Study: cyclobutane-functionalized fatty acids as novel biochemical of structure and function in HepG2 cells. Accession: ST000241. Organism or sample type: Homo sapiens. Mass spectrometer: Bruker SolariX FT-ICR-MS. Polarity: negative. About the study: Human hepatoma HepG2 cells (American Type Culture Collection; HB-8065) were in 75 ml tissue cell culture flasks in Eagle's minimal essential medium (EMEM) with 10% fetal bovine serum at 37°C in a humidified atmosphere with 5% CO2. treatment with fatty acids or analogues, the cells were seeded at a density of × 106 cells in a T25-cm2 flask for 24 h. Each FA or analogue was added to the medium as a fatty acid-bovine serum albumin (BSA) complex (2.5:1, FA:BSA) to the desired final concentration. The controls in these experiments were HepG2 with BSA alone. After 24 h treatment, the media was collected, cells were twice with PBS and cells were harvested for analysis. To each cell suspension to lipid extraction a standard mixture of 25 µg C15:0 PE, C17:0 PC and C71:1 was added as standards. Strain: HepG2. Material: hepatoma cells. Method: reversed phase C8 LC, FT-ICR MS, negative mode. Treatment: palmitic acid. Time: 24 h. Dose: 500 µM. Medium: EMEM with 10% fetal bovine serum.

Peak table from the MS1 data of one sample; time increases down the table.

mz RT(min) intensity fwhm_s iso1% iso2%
870.524 48.64 1.1e5 8 - -
258.858 48.64 5.3e4 6 - -
832.586 48.67 1.0e5 16 - -
857.654 48.69 9.3e4 10 - -
650.550 48.69 7.0e4 5 - -
981.100 48.76 9.9e4 13 - -
1401.908 48.78 1.1e5 7 - -
830.560 48.78 1.0e5 11 - -
793.515 48.82 9.8e4 9 - -
688.477 48.84 8.1e4 5 - -
857.653 48.90 1.2e5 47 - -
832.586 48.90 1.1e5 10 - -
749.565 48.94 1.0e5 21 - -
671.069 48.97 1.4e5 13 - -
740.507 48.97 1.0e5 24 - -
747.549 48.97 6.5e4 7 - -
459.196 49.03 9.9e4 9 - -
718.523 49.03 9.5e4 14 - -
1427.923 49.07 8.5e4 6 - -
258.859 49.10 6.5e4 12 - -
650.388 49.21 6.8e4 7 - -
778.532 49.22 1.2e5 38 - -
804.545 49.31 1.3e5 12 - -
742.523 49.37 1.3e5 19 - -
738.492 49.37 1.1e5 22 - -
870.525 49.48 1.3e5 57 - -
1399.902 49.54 1.3e5 18 - -
718.524 49.54 8.1e4 6 - -
830.558 49.55 1.2e5 13 - -
1427.929 49.58 1.3e5 9 - -
981.100 49.64 1.1e5 17 - -
778.532 49.69 1.2e5 30 - -
688.479 49.69 8.7e4 13 - -
855.573 49.73 1.1e5 7 - -
742.523 49.78 1.3e5 20 - -
740.508 49.78 1.0e5 21 - -
714.493 49.87 1.2e5 44 - -
845.513 49.94 7.6e4 9 - -
870.525 49.96 1.1e5 13 - -
793.515 49.97 1.2e5 7 - -
833.590 49.97 7.8e4 9 - -
1428.931 49.99 1.2e5 13 - -
740.507 49.99 1.0e5 14 - -
819.529 49.99 7.9e4 6 - -
857.653 50.02 1.3e5 36 - -
767.525 50.04 9.5e4 8 - -
688.477 50.07 7.0e4 9 - -
804.544 50.19 9.9e4 8 - -
716.508 50.21 1.2e5 13 - -
718.525 50.21 9.9e4 18 - -
981.101 50.30 1.1e5 8 - -
833.590 50.31 9.2e4 15 - -
749.565 50.34 8.0e4 8 - -
793.515 50.36 9.6e4 4 - -
830.559 50.42 9.5e4 9 - -
768.538 50.42 8.0e4 13 - -
870.523 50.45 1.0e5 6 - -
766.522 50.52 1.3e5 29 - -
805.561 50.55 1.2e5 12 - -
459.196 50.55 7.8e4 21 - -
855.571 50.58 8.6e4 8 - -
857.653 50.66 1.2e5 22 64 -
719.527 50.70 6.0e4 6 - -
749.564 50.85 8.9e4 6 - -
276.204 50.85 6.8e4 6 - -
715.496 50.91 9.2e4 4 - -
750.511 50.93 9.0e4 6 - -
1454.952 51.00 1.3e5 7 - -
717.511 51.09 1.1e5 13 - -
715.496 51.12 1.0e5 8 - -
922.553 51.12 9.9e4 8 - -
738.492 51.12 9.2e4 6 - -
719.528 51.13 1.1e5 20 - -
740.507 51.19 1.4e5 26 - -
875.558 51.19 1.2e5 18 - -
267.866 51.19 5.9e4 6 - -
714.493 51.22 1.3e5 32 - -
791.545 51.22 9.7e4 7 - -
912.494 51.24 1.4e5 24 - -
872.541 51.24 1.2e5 8 - -
258.858 51.25 1.3e5 36 - -
738.491 51.25 9.5e4 4 - -
965.526 51.25 8.4e4 6 - -
276.204 51.31 1.1e5 47 - -
259.193 51.31 7.6e4 18 - -
267.865 51.31 5.0e4 4 - -
688.479 51.34 1.0e5 13 - -
268.875 51.34 8.6e4 30 - -
830.577 51.36 1.3e5 16 - -
267.531 51.37 1.0e5 44 - -
806.592 51.37 8.8e4 4 - -
719.528 51.37 8.5e4 9 - -
829.538 51.39 1.1e5 8 - -
751.516 51.39 1.1e5 4 - -
276.538 51.39 7.0e4 13 - -
831.639 51.40 1.1e5 9 - -
1006.491 51.43 8.5e4 6 - -
748.552 51.45 9.9e4 10 - -
939.513 51.45 9.8e4 13 - -
828.577 51.48 1.4e5 9 - -
791.546 51.54 8.3e4 8 - -
806.553 51.57 1.3e5 29 - -
834.592 51.57 1.1e5 5 - -
669.086 51.57 9.6e4 23 - -
223.036 51.66 6.5e4 18 - -
748.552 51.73 8.7e4 7 - -
982.098 51.79 1.2e5 5 - -
275.047 51.82 5.8e4 4 - -
669.086 52.00 9.1e4 9 - -
223.036 52.02 5.6e4 6 - -
223.036 52.20 5.6e4 6 - -
650.653 52.24 5.6e4 8 - -
669.086 52.48 7.8e4 9 - -
982.100 53.49 7.2e4 8 - -
981.100 53.90 9.6e4 10 - -
650.075 53.94 6.9e4 5 - -
981.099 54.23 1.0e5 12 - -
981.099 54.42 1.2e5 12 - -
223.036 54.60 5.7e4 13 - -
981.099 56.32 1.1e5 14 - -
649.758 57.33 8.5e4 11 - -
981.099 57.45 9.9e4 4 - -
981.100 57.63 1.0e5 17 - -
223.036 57.72 6.3e4 6 - -
223.036 57.81 5.6e4 7 - -
981.101 58.11 1.1e5 8 - -
981.101 58.28 9.4e4 9 - -
649.287 58.35 6.8e4 6 - -
650.260 58.69 7.4e4 8 - -
223.036 58.92 6.0e4 17 - -
649.966 58.99 7.0e4 6 - -
981.100 59.31 1.1e5 19 - -
981.099 59.53 1.1e5 13 - -
